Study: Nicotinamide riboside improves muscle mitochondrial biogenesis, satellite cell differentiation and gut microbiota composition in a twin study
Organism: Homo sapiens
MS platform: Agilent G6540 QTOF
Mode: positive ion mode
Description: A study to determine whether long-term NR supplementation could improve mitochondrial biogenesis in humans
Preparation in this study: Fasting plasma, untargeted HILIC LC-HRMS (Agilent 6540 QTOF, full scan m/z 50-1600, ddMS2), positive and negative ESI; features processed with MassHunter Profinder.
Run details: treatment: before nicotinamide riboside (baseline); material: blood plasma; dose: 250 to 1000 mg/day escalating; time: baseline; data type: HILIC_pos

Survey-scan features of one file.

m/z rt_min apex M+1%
66.802 3.35 4.1e2 -
210.883 3.35 4.0e2 -
415.281 3.36 2.4e3 26
459.306 3.36 2.3e3 33
1132.448 3.36 2.1e3 -
503.332 3.36 1.8e3 -
429.298 3.36 1.3e3 -
1218.415 3.36 1.1e3 -
1550.254 3.36 7.6e2 -
922.550 3.36 5.5e2 60
1472.291 3.36 5.3e2 -
621.390 3.36 4.7e2 -
723.465 3.36 4.1e2 -
881.570 3.36 4.0e2 -
1052.486 3.36 3.9e2 -
1050.490 3.37 1.3e3 -
630.684 3.37 9.4e2 -
965.536 3.37 8.8e2 -
357.238 3.37 7.6e2 -
1216.920 3.37 4.2e2 -
371.255 3.38 1.6e3 -
445.293 3.38 1.2e3 -
517.348 3.38 8.4e2 -
635.411 3.38 6.8e2 -
196.073 3.39 2.3e3 -
280.819 3.39 2.1e3 -
504.337 3.39 6.0e2 -
266.222 3.40 6.8e2 -
386.273 3.40 5.1e2 -
425.365 3.40 4.0e2 -
672.526 3.40 3.9e2 -
409.371 3.41 6.8e2 -
316.322 3.41 5.5e2 -
414.301 3.41 5.2e2 -
111.091 3.41 4.0e2 -
840.642 3.42 1.8e3 -
838.643 3.42 1.7e3 -
815.717 3.42 1.4e3 -
861.570 3.42 1.4e3 -
859.574 3.42 1.4e3 -
